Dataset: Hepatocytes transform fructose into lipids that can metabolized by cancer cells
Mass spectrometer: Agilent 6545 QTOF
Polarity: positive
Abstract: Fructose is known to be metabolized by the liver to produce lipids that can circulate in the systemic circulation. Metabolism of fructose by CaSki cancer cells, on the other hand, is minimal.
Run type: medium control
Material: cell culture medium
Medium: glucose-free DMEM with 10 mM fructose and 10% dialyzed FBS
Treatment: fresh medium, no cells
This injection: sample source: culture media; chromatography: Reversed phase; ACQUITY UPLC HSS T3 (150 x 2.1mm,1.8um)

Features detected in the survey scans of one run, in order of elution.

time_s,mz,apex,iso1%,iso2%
704,948.7,3.0e2,-,-
707,792.8,5.3e2,-,-
707,836.8,4.2e2,-,-
708,527.4,3.5e2,-,-
708,528.4,5.6e2,-,-
708,537.4,3.8e2,-,-
709,484.4,4.4e2,-,-
709,968.8,2.7e2,-,-
709,990.7,3.4e2,-,-
709,214.9,2.8e2,-,-
709,728.6,2.7e2,-,-
710,817.6,5.9e2,-,-
711,224.9,3.9e2,-,-
711,637.5,3.2e2,-,-
711,536.4,5.0e2,-,-
711,848.5,4.5e2,-,-
712,858.7,4.3e2,-,-
712,336.3,6.3e2,-,-
712,760.5,3.7e2,-,-
713,880.7,2.7e2,-,-
714,936.6,2.5e2,-,-
714,748.8,3.7e2,-,-
715,440.4,2.9e2,-,-
716,660.5,3.8e2,-,-
716,214.9,3.8e2,-,-
716,615.5,3.6e2,-,-
716,571.9,3.5e2,-,-
717,632.8,2.9e2,-,-
717,1012.7,2.8e2,-,-
717,804.5,4.9e2,-,-
717,968.8,2.8e2,-,-
718,236.9,3.8e2,-,-
719,286.9,3.2e2,-,-
719,748.8,2.9e2,-,-
720,412.9,3.8e2,-,-
720,723.6,3.3e2,-,-
723,527.4,3.2e2,-,-
724,550.9,3.2e2,-,-
724,571.4,3.8e2,-,-
724,858.7,3.8e2,-,-
725,792.8,4.7e2,-,-
726,1094.5,5.6e2,-,-
726,236.9,3.4e2,-,-
728,615.5,2.7e2,-,-
729,214.9,2.8e2,-,-
730,716.4,3.6e2,-,-
731,458.4,5.3e2,-,-
731,456.8,4.5e2,-,-
732,632.8,2.6e2,-,-
735,224.9,3.8e2,-,-
736,214.9,3.5e2,-,-
736,550.9,3.2e2,-,-
736,704.5,2.9e2,-,-
736,880.7,2.8e2,-,-
739,1095.5,3.8e2,-,-
741,528.4,4.7e2,-,-
741,1095.4,4.3e2,-,-
741,1264.6,2.6e2,-,-
742,858.7,3.1e2,-,-
742,593.4,2.8e2,-,-
743,286.9,3.2e2,-,-
744,772.6,3.6e2,-,-
746,660.5,3.3e2,-,-
746,748.6,2.9e2,-,-
749,571.4,3.8e2,-,-
750,610.8,2.5e2,-,-
751,684.6,3.6e2,-,-
752,772.6,4.1e2,-,-
752,224.9,5.2e2,-,-
754,704.5,3.1e2,-,-
755,654.8,2.8e2,-,-
756,1012.7,2.8e2,-,-
757,858.7,3.8e2,-,-
757,640.5,3.2e2,-,-
758,214.9,5.4e2,-,-
758,660.5,4.4e2,-,-
758,286.9,3.9e2,-,-
758,672.4,2.8e2,-,-
759,712.5,4.6e2,-,-
759,304.3,5.6e2,-,-
759,892.5,4.3e2,-,-
759,421.3,3.2e2,-,-
760,430.4,4.8e2,-,-
760,880.7,4.2e2,-,-
760,792.8,5.4e2,-,-
760,484.4,4.1e2,-,-
760,615.6,3.7e2,-,-
760,257.2,3.4e2,-,-
760,478.4,2.9e2,-,-
761,1094.9,6.1e2,-,-
761,236.9,5.4e2,-,-
761,307.3,5.8e2,-,-
761,1095.4,4.8e2,-,-
761,412.9,4.1e2,-,-
761,836.8,3.9e2,-,-
761,968.8,3.0e2,-,-
761,744.5,2.4e2,-,-
762,276.3,5.3e2,-,-
762,654.8,3.7e2,-,-
762,990.7,2.6e2,-,-
